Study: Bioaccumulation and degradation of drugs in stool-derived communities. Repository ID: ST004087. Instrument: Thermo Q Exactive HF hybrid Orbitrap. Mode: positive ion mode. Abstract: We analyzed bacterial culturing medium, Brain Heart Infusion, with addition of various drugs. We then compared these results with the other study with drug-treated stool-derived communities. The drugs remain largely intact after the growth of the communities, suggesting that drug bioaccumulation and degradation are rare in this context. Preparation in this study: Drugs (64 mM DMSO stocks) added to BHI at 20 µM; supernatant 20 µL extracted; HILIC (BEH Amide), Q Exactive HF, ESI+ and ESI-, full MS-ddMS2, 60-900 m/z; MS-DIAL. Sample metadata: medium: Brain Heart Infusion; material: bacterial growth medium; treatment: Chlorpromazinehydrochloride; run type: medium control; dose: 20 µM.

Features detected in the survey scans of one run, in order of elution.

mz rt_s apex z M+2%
300.171 27 1.2e6 - -
107.053 27 1.0e6 - -
286.155 27 8.5e5 - -
126.055 27 5.5e5 - -
360.023 27 4.7e5 - -
122.097 28 4.0e6 - -
220.144 28 3.3e6 1 -
151.087 28 2.1e6 - -
385.926 28 2.0e6 1 15
124.076 28 1.8e6 - -
188.074 28 1.8e6 - -
140.107 28 1.0e6 - -
188.093 28 9.7e5 - -
192.113 28 9.7e5 - -
427.062 28 8.4e5 - -
358.176 28 8.1e5 - -
111.044 28 7.8e5 - -
268.051 28 7.1e5 - -
155.118 28 4.6e5 - -
400.095 28 3.5e5 - -
162.066 28 4.9e6 1 -
281.022 28 3.2e6 - -
239.995 28 2.9e6 1 10
128.071 28 2.5e6 - -
192.102 28 1.2e6 - -
198.124 28 8.9e5 - -
201.991 28 8.1e5 - -
283.022 28 5.1e5 - -
138.055 28 1.8e6 - -
233.103 28 1.5e6 - -
61.040 28 1.3e6 - -
384.347 28 5.6e5 - -
147.092 28 4.7e5 - -
379.963 28 4.7e5 - -
255.076 29 2.5e6 - -
239.011 29 4.9e5 - -
104.071 29 4.6e5 - -
74.061 29 4.1e5 - -
276.123 29 3.7e5 - -
64.016 29 3.5e5 - -
167.090 29 3.3e5 - -
354.239 29 1.3e6 - -
315.191 29 1.1e6 - -
201.123 29 9.6e5 - -
228.123 29 8.9e5 - -
230.175 29 7.8e5 - -
282.025 29 3.6e5 - -
140.084 29 3.3e5 - -
301.176 30 1.9e6 - -
216.159 30 1.2e6 - -
327.191 30 9.6e5 - -
297.053 30 8.2e5 - -
342.931 30 6.8e5 - -
338.342 30 5.5e5 - -
251.139 30 4.2e5 - -
341.207 30 4.0e5 - -
537.535 30 3.6e5 - -
197.001 30 4.3e6 - -
199.001 30 1.1e6 - -
340.223 30 1.1e6 - -
303.043 30 9.1e5 - -
156.066 30 5.7e5 - -
173.985 30 5.6e5 - -
407.946 30 5.5e5 - -
442.983 30 4.9e5 - -
262.107 30 4.2e5 - -
303.191 30 3.2e5 - -
155.974 30 1.7e6 - -
207.124 30 4.5e5 - -
144.102 31 2.2e6 - -
215.085 31 1.3e6 - -
264.159 31 6.8e5 - -
94.037 31 5.2e5 - -
97.515 31 4.1e5 - -
156.138 31 3.3e5 - -
164.071 31 2.9e6 - -
326.080 31 2.6e6 1 -
271.202 31 2.5e6 1 -
185.128 31 2.2e6 - -
121.076 31 2.1e6 - -
116.071 31 1.6e6 - -
111.020 31 1.5e6 - -
194.129 31 1.4e6 - -
166.097 31 1.2e6 - -
206.129 31 1.1e6 - -
287.160 31 8.4e5 - -
126.091 31 7.8e5 - -
211.108 31 7.4e5 - -
291.170 31 7.1e5 - -
305.186 31 5.1e5 - -
444.217 31 4.9e5 - -
70.066 31 3.8e5 - -
250.144 31 3.6e5 - -
214.144 31 3.6e5 - -
182.994 31 3.4e5 - -
88.022 31 3.4e5 - -
257.186 32 4.7e6 1 -
356.255 32 3.7e6 1 -
236.128 32 1.9e6 - -
155.082 32 1.9e6 - -
239.139 32 1.4e6 - -
275.139 32 1.4e6 1 -
398.229 32 1.2e6 - -
98.060 32 1.2e6 - -
89.507 32 1.2e6 - -
158.118 32 9.8e5 - -
390.239 32 8.8e5 - -
65.006 32 8.6e5 - -
299.160 32 7.0e5 - -
226.107 32 6.7e5 - -
326.207 32 6.5e5 - -
324.192 32 6.3e5 - -
367.106 32 6.0e5 - -
213.123 32 5.5e5 - -
265.155 32 5.4e5 - -
373.962 32 4.7e5 - -
335.196 32 4.4e5 - -
313.176 32 3.9e5 - -
185.092 32 3.3e5 - -
200.128 32 3.3e5 - -
169.097 32 2.2e6 - -
188.128 32 2.0e6 - -
285.144 32 1.7e6 - -
212.092 32 1.5e6 - -
182.081 32 8.3e5 - -
171.113 32 7.9e5 - -
300.134 32 7.9e5 - -
312.064 32 7.8e5 - -
116.082 32 7.8e5 - -
343.223 32 7.5e5 - -
273.145 32 6.9e5 - -
212.128 32 6.3e5 - -
410.229 32 4.8e5 - -
303.010 32 4.7e5 - -
119.090 32 4.2e5 - -
289.157 32 3.7e5 - -
384.213 32 4.2e6 1 -
231.116 32 1.7e6 - -
112.076 32 1.7e6 - -
230.139 32 1.5e6 - -
227.011 32 1.5e6 - -
452.183 32 1.3e6 - -
233.988 32 1.3e6 - -
172.097 32 1.2e6 - -
342.239 32 1.2e6 - -
279.170 32 6.4e5 - -
229.155 32 5.0e5 - -
285.124 32 3.9e5 - -
329.207 32 3.8e5 - -
222.113 32 3.8e5 - -
335.160 32 3.6e5 - -
117.006 33 4.5e6 - -
128.514 33 4.5e6 - -
361.048 33 3.8e6 - -
196.957 33 3.6e6 - -
217.977 33 3.0e6 - -
169.061 33 2.0e6 - -
301.212 33 1.9e6 - -
152.034 33 1.7e6 - -
167.082 33 1.4e6 - -
199.144 33 1.3e6 - -
241.027 33 1.1e6 - -
398.265 33 8.4e5 - -
258.145 33 8.2e5 - -
195.122 33 7.9e5 - -
406.195 33 6.3e5 - -
379.186 33 5.5e5 - -
147.007 33 3.8e6 - -
319.186 33 2.9e6 - -
365.903 33 2.8e6 - -
175.983 33 2.4e6 - -
257.143 33 2.0e6 - -
273.181 33 1.6e6 - -
453.307 33 1.6e6 - -
223.968 33 1.3e6 - -
176.951 33 1.1e6 - -
243.170 33 1.1e6 - -
232.064 33 1.1e6 - -
152.107 33 8.2e5 - -
289.176 33 7.6e5 - -
344.228 33 6.4e5 - -
287.196 33 4.3e6 - -
324.876 33 1.9e6 - -
97.040 33 1.9e6 - -
225.123 33 8.8e5 - -
158.063 34 2.9e6 - -
221.973 34 2.5e6 - -
62.019 34 4.2e6 - -
297.963 34 1.2e6 - -
62.990 35 3.6e6 - -
183.995 35 2.1e6 - -
165.501 35 3.6e6 - -
134.956 35 2.3e6 - -
143.990 35 1.8e6 - -
260.956 35 2.4e6 - -
156.485 35 1.9e6 - -
157.588 35 1.8e6 - -
81.014 36 3.6e6 - -
373.007 36 3.6e6 - -
246.931 36 2.8e6 - -
